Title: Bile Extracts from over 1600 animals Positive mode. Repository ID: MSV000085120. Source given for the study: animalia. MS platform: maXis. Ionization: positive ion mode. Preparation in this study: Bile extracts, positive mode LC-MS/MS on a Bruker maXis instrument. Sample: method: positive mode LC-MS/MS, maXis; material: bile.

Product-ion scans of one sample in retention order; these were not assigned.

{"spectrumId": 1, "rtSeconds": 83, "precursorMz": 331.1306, "ions": [[100.097, 14], [100.115, 67], [132.047, 44], [136.043, 33], [150.058, 17], [176.074, 100], [180.066, 22], [214.018, 30], [249.158, 22], [250.155, 13]]}

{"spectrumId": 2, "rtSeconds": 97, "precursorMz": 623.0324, "ions": [[331.954, 13], [393.969, 28], [413.976, 16], [415.969, 13], [455.987, 17], [475.992, 22], [477.989, 38], [540.006, 100], [558.018, 36], [623.033, 88]]}

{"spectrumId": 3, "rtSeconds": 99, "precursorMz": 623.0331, "ions": [[331.950, 14], [393.971, 23], [413.975, 14], [415.970, 16], [455.984, 18], [475.992, 26], [477.989, 46], [540.007, 100], [558.017, 32], [623.032, 92]]}

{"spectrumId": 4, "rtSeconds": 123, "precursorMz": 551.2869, "ions": [[110.078, 5], [216.012, 4], [287.081, 13], [287.142, 100], [288.138, 22]]}

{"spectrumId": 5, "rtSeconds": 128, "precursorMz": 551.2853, "ions": [[287.013, 5], [287.092, 12], [287.136, 100], [288.097, 5], [288.141, 31], [365.081, 4], [530.681, 4]]}

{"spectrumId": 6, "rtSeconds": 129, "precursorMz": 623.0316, "ions": [[331.952, 13], [393.970, 27], [413.976, 15], [415.971, 13], [455.986, 19], [475.992, 23], [477.988, 43], [540.006, 100], [558.017, 33], [623.030, 92]]}

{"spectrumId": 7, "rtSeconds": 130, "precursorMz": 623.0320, "ions": [[331.954, 14], [393.969, 23], [413.975, 17], [415.973, 16], [455.985, 25], [475.993, 28], [477.988, 41], [540.007, 100], [558.013, 31], [623.031, 94]]}

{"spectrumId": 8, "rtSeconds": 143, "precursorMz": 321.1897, "ions": [[116.069, 16], [158.127, 13], [172.107, 19], [190.123, 17], [203.150, 16], [233.127, 19], [234.111, 100], [235.117, 26], [251.135, 12], [321.191, 28]]}

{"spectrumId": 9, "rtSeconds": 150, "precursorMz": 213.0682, "ions": [[112.079, 5], [113.046, 5], [130.072, 5], [140.050, 15], [152.120, 5], [167.063, 15], [168.065, 5], [185.026, 5], [185.072, 100], [186.075, 13]]}

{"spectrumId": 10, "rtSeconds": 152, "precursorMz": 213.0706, "ions": [[140.051, 14], [167.059, 19], [185.037, 5], [185.072, 100], [186.052, 8], [186.077, 13]]}

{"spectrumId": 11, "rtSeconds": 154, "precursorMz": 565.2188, "ions": [[102.058, 5], [110.035, 5], [128.086, 5], [183.103, 4], [237.122, 4], [277.113, 4], [287.086, 10], [287.136, 100], [288.136, 26], [301.071, 7]]}

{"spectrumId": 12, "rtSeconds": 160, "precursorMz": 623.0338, "ions": [[331.952, 11], [393.972, 20], [413.976, 12], [415.974, 15], [455.987, 20], [475.994, 22], [477.990, 32], [540.006, 97], [558.014, 27], [623.030, 100]]}

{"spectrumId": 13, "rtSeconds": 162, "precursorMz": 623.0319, "ions": [[331.955, 13], [393.967, 25], [413.975, 15], [415.976, 11], [455.986, 20], [475.993, 23], [477.988, 43], [540.007, 100], [558.017, 31], [623.031, 99]]}

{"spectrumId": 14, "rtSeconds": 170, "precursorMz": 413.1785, "ions": [[114.069, 7], [120.047, 54], [121.030, 10], [121.046, 7], [136.060, 7], [162.057, 100], [163.060, 15], [172.046, 6], [189.110, 7], [229.106, 6]]}

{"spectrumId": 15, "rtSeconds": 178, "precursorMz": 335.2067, "ions": [[115.090, 15], [130.089, 21], [186.121, 17], [188.109, 16], [231.080, 9], [247.116, 8], [247.147, 25], [248.128, 100], [249.124, 15], [335.205, 18]]}

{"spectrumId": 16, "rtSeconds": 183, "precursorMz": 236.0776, "ions": [[107.001, 11], [113.003, 10], [119.003, 10], [121.015, 12], [131.016, 8], [146.996, 10], [190.074, 100], [191.066, 15], [192.073, 9], [236.079, 69]]}

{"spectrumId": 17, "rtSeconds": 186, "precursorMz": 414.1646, "ions": [[120.045, 28], [121.026, 16], [121.054, 5], [152.046, 4], [162.057, 100], [163.054, 7], [170.097, 6], [189.081, 5], [258.128, 4], [412.152, 7]]}

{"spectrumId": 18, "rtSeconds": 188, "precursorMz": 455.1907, "ions": [[120.046, 32], [121.030, 9], [162.057, 100], [163.062, 11]]}

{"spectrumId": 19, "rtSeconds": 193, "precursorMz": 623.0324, "ions": [[331.953, 11], [393.968, 19], [413.976, 16], [415.973, 14], [455.988, 18], [475.996, 21], [477.989, 37], [540.006, 100], [558.017, 33], [623.032, 86]]}

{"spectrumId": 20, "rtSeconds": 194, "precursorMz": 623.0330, "ions": [[393.969, 22], [413.977, 16], [415.973, 17], [455.990, 18], [475.994, 21], [477.988, 34], [540.005, 100], [541.009, 14], [558.018, 34], [623.032, 91]]}

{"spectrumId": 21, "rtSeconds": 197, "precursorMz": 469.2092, "ions": [[120.044, 15], [121.032, 11], [126.065, 10], [157.097, 10], [162.056, 100], [215.134, 11], [236.123, 10], [289.133, 10], [305.097, 10], [311.126, 11]]}

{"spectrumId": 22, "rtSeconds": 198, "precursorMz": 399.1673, "ions": [[110.076, 7], [114.064, 12], [120.048, 53], [121.033, 12], [162.057, 100], [163.059, 12], [173.137, 6], [174.100, 7], [175.086, 20], [183.121, 7]]}

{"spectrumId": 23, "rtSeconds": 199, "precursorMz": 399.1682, "ions": [[120.047, 66], [121.031, 12], [124.044, 10], [131.083, 7], [162.057, 100], [163.060, 9], [175.087, 29], [187.154, 8], [199.116, 8], [397.161, 8]]}

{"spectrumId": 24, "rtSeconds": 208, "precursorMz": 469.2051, "ions": [[110.078, 6], [120.047, 59], [121.031, 18], [129.105, 6], [162.058, 100], [163.058, 8], [202.093, 7], [213.089, 5], [397.132, 7], [467.232, 5]]}

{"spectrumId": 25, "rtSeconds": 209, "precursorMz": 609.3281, "ions": [[448.294, 98], [449.290, 28], [466.310, 25], [484.313, 29], [485.314, 16], [573.308, 39], [575.300, 15], [591.327, 46], [592.320, 25], [609.327, 100]]}

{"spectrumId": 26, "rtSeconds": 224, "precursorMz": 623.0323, "ions": [[331.950, 13], [393.971, 28], [413.975, 12], [415.973, 16], [455.985, 20], [475.992, 24], [477.992, 42], [540.006, 100], [558.017, 33], [623.034, 88]]}

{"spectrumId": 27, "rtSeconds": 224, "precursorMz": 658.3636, "ions": [[114.068, 1], [162.114, 1], [533.348, 22], [534.263, 1], [534.349, 6], [535.346, 1], [640.358, 2], [655.348, 1], [656.350, 1], [658.363, 100]]}

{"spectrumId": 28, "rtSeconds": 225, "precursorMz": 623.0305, "ions": [[393.971, 20], [413.976, 14], [415.972, 14], [455.987, 20], [475.990, 22], [477.990, 43], [540.007, 97], [541.010, 12], [558.017, 34], [623.033, 100]]}

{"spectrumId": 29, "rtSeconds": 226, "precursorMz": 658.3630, "ions": [[148.008, 6], [462.272, 9], [463.275, 6], [533.348, 21], [534.345, 11], [536.230, 6], [634.212, 10], [656.310, 7], [656.341, 9], [658.367, 100]]}

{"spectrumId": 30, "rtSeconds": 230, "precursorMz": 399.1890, "ions": [[107.052, 67], [115.090, 22], [130.089, 44], [188.109, 100], [248.128, 22], [249.127, 34], [263.136, 18], [264.115, 17], [265.155, 63], [281.150, 14]]}

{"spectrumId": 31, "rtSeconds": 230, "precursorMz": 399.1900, "ions": [[107.053, 54], [115.089, 48], [130.087, 53], [188.108, 100], [200.108, 19], [248.128, 14], [249.130, 17], [264.121, 13], [265.154, 73], [281.150, 14]]}

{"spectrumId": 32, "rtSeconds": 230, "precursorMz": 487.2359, "ions": [[145.102, 39], [147.118, 52], [213.166, 100], [245.153, 36], [307.241, 67], [325.249, 97], [335.234, 49], [353.244, 78], [371.256, 70], [423.219, 51]]}

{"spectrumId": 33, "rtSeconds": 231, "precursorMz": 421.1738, "ions": [[172.042, 22], [188.108, 40], [189.062, 7], [189.111, 7], [190.013, 5], [190.050, 100], [191.054, 9], [251.137, 20], [257.121, 9], [421.172, 23]]}

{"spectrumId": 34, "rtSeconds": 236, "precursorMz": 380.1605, "ions": [[105.036, 21], [144.047, 100], [145.049, 14], [159.121, 14], [201.103, 31], [219.115, 33], [220.100, 16], [227.116, 19], [228.118, 24], [378.145, 21]]}

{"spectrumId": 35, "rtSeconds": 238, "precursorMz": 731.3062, "ions": [[137.048, 6], [185.166, 6], [208.064, 8], [227.118, 21], [228.115, 7], [237.123, 6], [338.254, 6], [377.147, 100], [378.143, 22], [462.262, 17]]}

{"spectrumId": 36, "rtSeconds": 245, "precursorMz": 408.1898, "ions": [[115.089, 8], [116.074, 10], [130.067, 100], [131.072, 10], [158.061, 11], [188.108, 43], [189.109, 5], [251.139, 29], [252.144, 5], [272.137, 5]]}

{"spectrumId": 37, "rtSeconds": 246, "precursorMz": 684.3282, "ions": [[236.057, 38], [255.212, 100], [256.213, 14], [273.221, 34], [365.242, 14], [394.102, 15], [463.260, 15], [481.268, 15], [541.303, 42], [542.306, 15]]}

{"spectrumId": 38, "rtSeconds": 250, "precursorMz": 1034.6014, "ions": [[337.251, 16], [462.266, 73], [463.269, 24], [480.276, 100], [481.280, 31], [482.278, 10], [498.286, 35], [499.290, 12], [516.297, 13], [1031.596, 10]]}

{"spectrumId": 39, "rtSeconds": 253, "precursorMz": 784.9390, "ions": [[337.250, 27], [462.266, 100], [463.269, 30], [480.277, 94], [481.277, 27], [498.287, 25], [516.297, 12], [520.271, 25], [538.281, 96], [539.283, 32]]}

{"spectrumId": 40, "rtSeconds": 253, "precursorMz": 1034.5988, "ions": [[337.251, 17], [462.266, 74], [463.269, 23], [480.276, 100], [481.279, 33], [482.278, 10], [498.286, 36], [499.290, 11], [516.297, 14], [1031.595, 9]]}

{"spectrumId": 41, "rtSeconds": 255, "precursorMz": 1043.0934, "ions": [[462.267, 48], [480.276, 100], [481.281, 29], [498.289, 62], [499.294, 20], [516.296, 37], [538.279, 79], [539.284, 26], [1031.597, 35], [1032.598, 19]]}

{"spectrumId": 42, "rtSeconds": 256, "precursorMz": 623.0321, "ions": [[331.953, 13], [393.970, 22], [413.977, 16], [415.970, 14], [455.988, 21], [475.994, 22], [477.988, 38], [540.006, 100], [558.018, 36], [623.033, 93]]}

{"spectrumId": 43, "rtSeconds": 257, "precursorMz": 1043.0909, "ions": [[462.269, 46], [463.267, 15], [480.276, 100], [481.281, 30], [498.286, 52], [499.282, 17], [516.303, 31], [538.281, 70], [539.281, 21], [1031.610, 20]]}

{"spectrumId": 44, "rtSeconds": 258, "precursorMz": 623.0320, "ions": [[331.953, 14], [393.970, 22], [413.974, 14], [415.971, 16], [455.988, 19], [475.994, 25], [477.990, 46], [540.006, 100], [558.018, 38], [623.033, 93]]}

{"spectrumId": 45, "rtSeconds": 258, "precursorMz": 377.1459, "ions": [[105.076, 12], [109.105, 12], [145.098, 16], [185.137, 14], [211.145, 15], [255.204, 12], [259.134, 10], [279.207, 27], [297.223, 29], [377.145, 100]]}

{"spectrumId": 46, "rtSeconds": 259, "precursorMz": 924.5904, "ions": [[337.248, 40], [462.265, 100], [463.274, 34], [464.277, 41], [480.277, 78], [481.284, 26], [482.286, 13], [498.292, 15], [922.013, 47], [923.014, 13]]}

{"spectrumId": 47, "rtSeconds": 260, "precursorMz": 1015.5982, "ions": [[319.243, 9], [337.252, 16], [462.266, 84], [463.267, 22], [464.278, 59], [465.290, 20], [480.275, 100], [481.280, 33], [482.275, 14], [498.291, 19]]}

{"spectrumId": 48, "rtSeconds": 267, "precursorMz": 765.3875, "ions": [[188.107, 100], [233.130, 78], [248.134, 16], [265.155, 97], [266.160, 13], [337.260, 16], [351.169, 19], [383.194, 74], [384.199, 21], [520.305, 17]]}

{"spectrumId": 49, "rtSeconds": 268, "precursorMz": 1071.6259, "ions": [[462.267, 27], [480.278, 32], [502.297, 29], [504.312, 31], [518.290, 40], [520.309, 74], [536.303, 31], [538.320, 100], [539.323, 27], [556.331, 30]]}

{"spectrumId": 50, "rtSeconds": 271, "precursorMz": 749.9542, "ions": [[464.281, 100], [465.284, 30], [466.282, 9], [482.292, 19], [483.295, 6]]}

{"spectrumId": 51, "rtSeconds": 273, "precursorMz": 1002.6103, "ions": [[464.281, 100], [465.284, 32], [466.282, 10], [482.292, 22], [483.295, 7], [500.301, 10]]}

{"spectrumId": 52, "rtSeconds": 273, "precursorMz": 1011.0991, "ions": [[464.281, 100], [465.284, 29], [482.292, 52], [483.295, 14], [500.302, 38], [501.306, 14], [504.272, 7], [522.285, 62], [523.289, 17], [999.604, 8]]}

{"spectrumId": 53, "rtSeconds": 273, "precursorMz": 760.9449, "ions": [[345.239, 14], [464.281, 100], [465.286, 29], [466.284, 10], [482.289, 14], [486.264, 6], [504.275, 15], [522.285, 58], [523.290, 19], [524.288, 7]]}

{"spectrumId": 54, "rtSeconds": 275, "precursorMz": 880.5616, "ions": [[339.265, 5], [464.281, 100], [465.285, 31], [466.283, 8], [482.292, 10]]}

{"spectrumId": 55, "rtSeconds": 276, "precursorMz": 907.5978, "ions": [[126.024, 5], [339.268, 8], [372.288, 11], [464.181, 5], [464.281, 100], [465.283, 31], [466.281, 8], [482.293, 12], [500.297, 4]]}

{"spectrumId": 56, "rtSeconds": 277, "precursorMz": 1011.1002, "ions": [[464.281, 100], [465.286, 27], [466.286, 8], [482.292, 56], [483.295, 13], [500.303, 53], [501.308, 18], [522.286, 67], [523.287, 16], [999.608, 8]]}

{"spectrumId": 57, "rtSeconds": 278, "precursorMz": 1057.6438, "ions": [[464.282, 100], [465.286, 28], [466.275, 6], [482.290, 20], [500.307, 10], [504.314, 59], [505.317, 15], [506.318, 5], [522.321, 58], [523.330, 19]]}

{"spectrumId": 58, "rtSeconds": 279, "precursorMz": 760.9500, "ions": [[339.269, 7], [464.282, 100], [465.284, 27], [466.287, 8], [482.296, 14], [500.298, 6], [504.277, 14], [522.284, 62], [523.289, 19], [524.285, 6]]}

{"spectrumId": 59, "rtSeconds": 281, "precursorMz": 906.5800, "ions": [[339.264, 6], [464.280, 100], [465.211, 4], [465.284, 31], [466.273, 6], [482.293, 12], [500.313, 5]]}

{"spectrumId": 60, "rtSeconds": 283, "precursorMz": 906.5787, "ions": [[339.268, 5], [464.280, 100], [465.287, 32], [466.285, 9], [482.293, 14], [500.303, 6]]}

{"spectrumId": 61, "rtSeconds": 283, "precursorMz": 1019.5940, "ions": [[464.280, 100], [465.284, 32], [466.285, 8], [482.292, 47], [483.293, 13], [500.302, 48], [501.306, 16], [502.297, 17], [522.287, 51], [523.287, 12]]}

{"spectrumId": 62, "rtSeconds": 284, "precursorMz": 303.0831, "ions": [[149.026, 100], [150.029, 11], [167.041, 5], [245.083, 4], [303.084, 22]]}

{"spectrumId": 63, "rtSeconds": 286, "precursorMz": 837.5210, "ions": [[379.298, 7], [504.312, 48], [505.316, 16], [506.315, 5], [522.323, 100], [523.326, 33], [524.324, 10], [540.334, 5]]}

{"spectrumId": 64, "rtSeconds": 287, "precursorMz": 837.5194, "ions": [[379.298, 7], [504.313, 47], [505.317, 16], [506.314, 5], [522.323, 100], [523.326, 34], [524.325, 10], [540.333, 5]]}

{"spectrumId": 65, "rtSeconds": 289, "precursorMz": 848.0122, "ions": [[504.313, 41], [505.315, 14], [522.324, 100], [523.327, 33], [524.325, 12], [540.334, 7], [544.307, 7], [562.317, 17], [580.327, 53], [581.331, 18]]}

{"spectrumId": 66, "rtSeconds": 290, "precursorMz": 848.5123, "ions": [[504.312, 41], [505.319, 15], [522.323, 100], [523.327, 39], [524.327, 12], [540.334, 7], [562.317, 19], [580.327, 54], [581.331, 18], [582.326, 7]]}

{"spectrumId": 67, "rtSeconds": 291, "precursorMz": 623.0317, "ions": [[393.969, 21], [413.977, 13], [415.970, 12], [455.988, 18], [475.993, 22], [477.987, 35], [540.006, 100], [541.008, 12], [558.016, 28], [623.031, 88]]}

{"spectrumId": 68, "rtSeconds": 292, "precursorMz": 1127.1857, "ions": [[504.311, 16], [522.323, 100], [523.328, 31], [524.328, 9], [540.336, 14], [575.370, 7], [580.326, 41], [581.330, 15], [1115.686, 15], [1116.693, 11]]}

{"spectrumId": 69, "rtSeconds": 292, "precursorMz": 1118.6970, "ions": [[379.297, 4], [504.313, 38], [505.316, 13], [506.315, 5], [522.323, 100], [523.326, 35], [524.326, 11], [540.333, 6]]}

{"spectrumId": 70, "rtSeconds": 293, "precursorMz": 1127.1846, "ions": [[504.314, 14], [522.322, 100], [523.327, 32], [524.325, 9], [540.334, 15], [575.372, 8], [580.328, 50], [581.330, 17], [1115.691, 12], [1116.694, 9]]}

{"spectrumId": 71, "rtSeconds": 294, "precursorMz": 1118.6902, "ions": [[504.313, 41], [505.315, 15], [506.315, 5], [522.323, 100], [523.327, 36], [524.326, 12], [540.335, 7]]}

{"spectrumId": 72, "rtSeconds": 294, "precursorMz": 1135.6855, "ions": [[504.313, 11], [522.323, 78], [523.329, 31], [540.335, 18], [562.320, 11], [575.370, 21], [580.327, 100], [581.329, 30], [582.332, 10], [1115.693, 12]]}

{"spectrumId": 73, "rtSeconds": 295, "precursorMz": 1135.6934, "ions": [[504.313, 11], [522.323, 81], [523.328, 27], [540.333, 18], [562.315, 12], [575.372, 20], [580.328, 100], [581.328, 30], [582.334, 10], [1115.700, 10]]}

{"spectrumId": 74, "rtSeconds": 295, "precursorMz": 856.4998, "ions": [[504.311, 37], [505.315, 13], [522.323, 91], [523.324, 30], [524.322, 11], [562.324, 32], [563.320, 12], [575.378, 11], [580.329, 100], [581.329, 26]]}

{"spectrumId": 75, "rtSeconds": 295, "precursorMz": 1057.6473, "ions": [[464.281, 42], [465.288, 13], [482.293, 11], [504.312, 63], [505.317, 20], [522.324, 100], [523.327, 28], [524.331, 12], [540.331, 9], [580.328, 15]]}

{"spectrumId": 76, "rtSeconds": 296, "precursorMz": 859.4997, "ions": [[504.315, 31], [505.318, 15], [522.324, 63], [523.329, 23], [544.309, 18], [562.319, 27], [563.315, 11], [580.329, 100], [581.331, 37], [582.330, 11]]}

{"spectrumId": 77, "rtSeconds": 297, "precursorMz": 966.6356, "ions": [[373.273, 7], [379.299, 9], [504.312, 67], [505.316, 22], [506.317, 6], [522.323, 100], [523.327, 31], [524.325, 10], [540.333, 10]]}

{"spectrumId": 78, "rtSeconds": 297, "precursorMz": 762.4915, "ions": [[379.298, 10], [504.313, 59], [505.315, 20], [506.320, 5], [522.324, 100], [523.328, 33], [524.328, 12], [540.335, 8]]}

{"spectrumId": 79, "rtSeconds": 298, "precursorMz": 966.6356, "ions": [[373.271, 5], [379.296, 11], [504.312, 81], [505.316, 26], [506.317, 8], [522.323, 100], [523.327, 35], [524.328, 9], [540.333, 10], [558.344, 6]]}

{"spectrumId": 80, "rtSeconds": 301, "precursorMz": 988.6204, "ions": [[505.314, 14], [522.323, 20], [523.329, 41], [524.327, 22], [544.304, 32], [545.319, 12], [562.311, 47], [563.325, 20], [580.329, 100], [581.326, 39]]}

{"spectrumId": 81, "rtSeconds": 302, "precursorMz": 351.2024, "ions": [[109.105, 13], [119.089, 16], [135.116, 13], [149.025, 9], [199.140, 9], [244.099, 10], [255.215, 11], [294.280, 27], [332.260, 11], [351.203, 100]]}

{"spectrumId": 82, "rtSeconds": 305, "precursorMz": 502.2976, "ions": [[126.024, 100], [145.102, 73], [157.104, 60], [159.119, 58], [197.136, 65], [211.149, 60], [250.109, 57], [251.181, 85], [377.285, 77], [502.296, 70]]}

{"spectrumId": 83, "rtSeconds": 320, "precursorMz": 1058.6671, "ions": [[481.298, 13], [482.301, 4], [506.328, 100], [507.332, 35], [508.330, 10], [524.340, 10]]}

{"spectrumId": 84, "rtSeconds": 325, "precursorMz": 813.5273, "ions": [[506.327, 100], [507.332, 34], [508.332, 13], [524.337, 8]]}

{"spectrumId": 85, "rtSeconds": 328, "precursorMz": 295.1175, "ions": [[121.031, 8], [134.008, 5], [149.025, 100], [150.029, 7], [152.019, 9], [163.040, 20], [169.975, 13], [214.996, 45], [215.980, 23], [221.044, 13]]}

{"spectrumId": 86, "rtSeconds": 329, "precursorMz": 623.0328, "ions": [[331.951, 13], [393.970, 23], [415.969, 15], [455.988, 18], [475.994, 20], [477.986, 37], [540.007, 100], [558.018, 26], [598.307, 32], [623.032, 90]]}

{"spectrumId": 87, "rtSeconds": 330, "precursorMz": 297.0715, "ions": [[121.028, 7], [149.026, 100], [150.028, 12], [163.039, 20], [164.045, 8], [169.966, 7], [214.994, 14], [215.981, 14], [221.046, 10]]}

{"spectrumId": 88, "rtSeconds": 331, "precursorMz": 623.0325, "ions": [[331.954, 14], [393.970, 22], [413.979, 16], [455.983, 19], [475.995, 21], [477.990, 39], [540.005, 96], [558.021, 26], [598.305, 33], [623.033, 100]]}

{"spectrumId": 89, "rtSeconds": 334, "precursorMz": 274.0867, "ions": [[115.058, 6], [217.088, 28], [218.096, 66], [219.100, 19], [228.089, 13], [246.090, 100], [247.095, 31], [248.091, 4]]}

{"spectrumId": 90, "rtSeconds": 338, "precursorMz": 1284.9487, "ions": [[369.277, 6], [387.287, 100], [388.291, 28], [405.298, 25], [406.301, 6], [423.308, 18], [440.335, 27], [441.339, 7], [845.613, 17], [846.620, 10]]}

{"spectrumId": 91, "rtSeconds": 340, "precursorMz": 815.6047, "ions": [[184.075, 9], [259.166, 8], [337.252, 9], [357.273, 9], [369.277, 55], [370.279, 28], [387.231, 15], [387.288, 100], [388.292, 31], [391.235, 9]]}

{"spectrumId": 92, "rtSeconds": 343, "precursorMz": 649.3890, "ions": [[171.018, 3], [203.183, 3], [211.144, 3], [231.058, 3], [256.219, 4], [306.181, 3], [471.340, 5], [633.277, 3], [647.348, 3], [649.392, 100]]}

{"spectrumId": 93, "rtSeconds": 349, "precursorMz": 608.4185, "ions": [[102.060, 8], [130.052, 94], [144.065, 13], [145.077, 6], [148.061, 36], [172.064, 55], [184.083, 9], [190.071, 100], [191.068, 6], [365.320, 8]]}

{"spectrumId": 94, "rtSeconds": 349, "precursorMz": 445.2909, "ions": [[121.102, 6], [137.053, 9], [143.090, 7], [184.072, 9], [220.108, 8], [232.110, 9], [255.209, 7], [443.234, 6], [443.285, 15], [445.292, 100]]}

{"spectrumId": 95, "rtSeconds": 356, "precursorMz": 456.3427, "ions": [[184.079, 9], [258.108, 9], [282.222, 14], [282.278, 100], [283.295, 12], [313.282, 9], [364.301, 8], [396.233, 10], [396.316, 9], [456.347, 47]]}

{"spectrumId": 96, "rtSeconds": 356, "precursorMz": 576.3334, "ions": [[148.006, 100], [150.001, 5], [400.291, 5], [526.295, 50], [527.294, 17], [528.290, 5], [544.299, 5]]}

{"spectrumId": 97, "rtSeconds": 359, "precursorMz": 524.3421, "ions": [[126.024, 12], [145.104, 9], [161.135, 12], [163.150, 11], [184.075, 100], [185.078, 9], [250.105, 10], [344.186, 9], [381.310, 17], [506.328, 18]]}

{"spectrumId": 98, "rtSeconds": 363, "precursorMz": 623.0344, "ions": [[393.970, 27], [413.976, 14], [415.973, 18], [455.994, 18], [475.995, 25], [477.989, 43], [540.007, 100], [541.010, 13], [558.015, 31], [623.034, 98]]}

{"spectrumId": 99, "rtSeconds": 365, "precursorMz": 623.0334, "ions": [[331.952, 13], [393.971, 33], [413.979, 26], [415.970, 12], [455.986, 14], [475.992, 21], [477.989, 44], [540.006, 100], [558.012, 31], [623.032, 89]]}

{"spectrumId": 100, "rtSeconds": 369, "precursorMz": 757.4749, "ions": [[104.113, 8], [184.072, 10], [351.244, 7], [381.246, 7], [385.256, 5], [445.266, 9], [471.286, 10], [504.343, 5], [530.348, 8], [757.474, 100]]}

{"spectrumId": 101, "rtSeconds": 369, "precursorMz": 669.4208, "ions": [[104.111, 9], [140.069, 4], [174.097, 4], [227.111, 4], [377.148, 4], [471.290, 9], [472.294, 4], [493.312, 4], [622.037, 4], [669.421, 100]]}

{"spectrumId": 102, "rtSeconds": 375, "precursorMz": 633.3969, "ions": [[135.119, 2], [171.032, 3], [231.047, 7], [378.243, 2], [401.256, 2], [421.241, 3], [459.353, 2], [488.336, 2], [631.375, 2], [633.399, 100]]}

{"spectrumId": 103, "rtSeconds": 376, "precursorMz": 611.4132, "ions": [[155.035, 100], [161.132, 15], [184.074, 59], [215.179, 20], [255.200, 14], [257.230, 25], [365.318, 63], [366.322, 26], [367.333, 66], [368.326, 16]]}

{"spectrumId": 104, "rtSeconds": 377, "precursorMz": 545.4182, "ions": [[140.070, 11], [141.073, 8], [142.943, 15], [147.120, 6], [148.003, 10], [184.070, 16], [341.310, 7], [543.322, 7], [543.374, 10], [545.424, 100]]}

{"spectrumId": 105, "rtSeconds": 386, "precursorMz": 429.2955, "ions": [[133.099, 9], [137.051, 13], [147.116, 14], [161.132, 12], [201.167, 14], [301.143, 9], [427.273, 10], [427.317, 9], [427.385, 9], [429.294, 100]]}

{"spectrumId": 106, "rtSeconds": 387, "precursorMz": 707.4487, "ions": [[149.027, 4], [184.076, 18], [301.139, 100], [302.143, 13], [429.292, 11]]}

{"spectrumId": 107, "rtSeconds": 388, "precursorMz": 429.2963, "ions": [[147.114, 13], [149.138, 10], [159.116, 14], [161.132, 10], [171.114, 7], [173.130, 7], [215.182, 6], [305.248, 5], [411.331, 8], [429.291, 100]]}

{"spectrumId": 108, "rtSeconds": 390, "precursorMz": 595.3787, "ions": [[107.088, 7], [149.023, 8], [184.077, 26], [301.141, 15], [302.141, 7], [317.089, 17], [319.206, 6], [321.238, 6], [592.452, 7], [595.384, 100]]}

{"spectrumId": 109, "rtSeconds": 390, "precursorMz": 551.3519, "ions": [[104.110, 16], [125.001, 9], [135.120, 6], [152.056, 13], [155.074, 6], [171.069, 8], [184.074, 92], [185.078, 9], [258.116, 8], [551.358, 100]]}

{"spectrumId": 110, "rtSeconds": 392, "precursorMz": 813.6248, "ions": [[184.073, 40], [235.164, 5], [339.259, 5], [371.292, 100], [372.294, 23], [389.290, 5]]}

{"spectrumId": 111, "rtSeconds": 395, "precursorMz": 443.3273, "ions": [[95.091, 11], [105.062, 7], [144.066, 5], [155.086, 6], [165.086, 5], [201.132, 5], [273.111, 5], [309.134, 5], [441.308, 10], [443.333, 100]]}

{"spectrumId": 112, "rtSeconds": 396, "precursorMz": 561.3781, "ions": [[145.103, 12], [147.120, 15], [159.119, 14], [213.164, 19], [215.181, 11], [227.179, 17], [259.242, 21], [273.255, 12], [367.335, 100], [368.336, 33]]}

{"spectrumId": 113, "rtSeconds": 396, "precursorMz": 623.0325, "ions": [[393.969, 23], [413.976, 14], [443.347, 49], [444.351, 68], [455.988, 17], [475.995, 21], [477.988, 42], [540.006, 97], [558.015, 35], [623.031, 100]]}

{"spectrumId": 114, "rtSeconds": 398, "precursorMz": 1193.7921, "ions": [[367.332, 73], [368.339, 23], [385.345, 75], [386.348, 24], [387.357, 4], [543.366, 15], [544.369, 6], [561.376, 100], [562.379, 40], [563.377, 8]]}

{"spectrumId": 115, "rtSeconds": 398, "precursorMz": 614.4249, "ions": [[141.023, 5], [173.131, 5], [213.165, 7], [259.248, 7], [367.335, 100], [368.338, 27], [385.345, 17], [443.330, 7], [561.386, 13], [562.389, 6]]}

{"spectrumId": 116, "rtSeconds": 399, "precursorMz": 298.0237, "ions": [[141.063, 7], [192.965, 10], [194.964, 10], [217.092, 10], [218.099, 34], [219.105, 100], [220.109, 19], [220.984, 35], [222.985, 35], [298.025, 17]]}

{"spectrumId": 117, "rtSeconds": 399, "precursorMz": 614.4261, "ions": [[147.116, 15], [159.122, 23], [184.076, 15], [301.136, 18], [367.333, 100], [368.330, 30], [369.336, 13], [385.345, 15], [386.350, 15], [561.378, 13]]}

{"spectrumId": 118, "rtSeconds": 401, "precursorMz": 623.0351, "ions": [[393.971, 21], [413.975, 21], [415.971, 18], [444.350, 23], [455.980, 24], [475.996, 31], [477.987, 34], [540.007, 100], [558.016, 33], [623.033, 94]]}
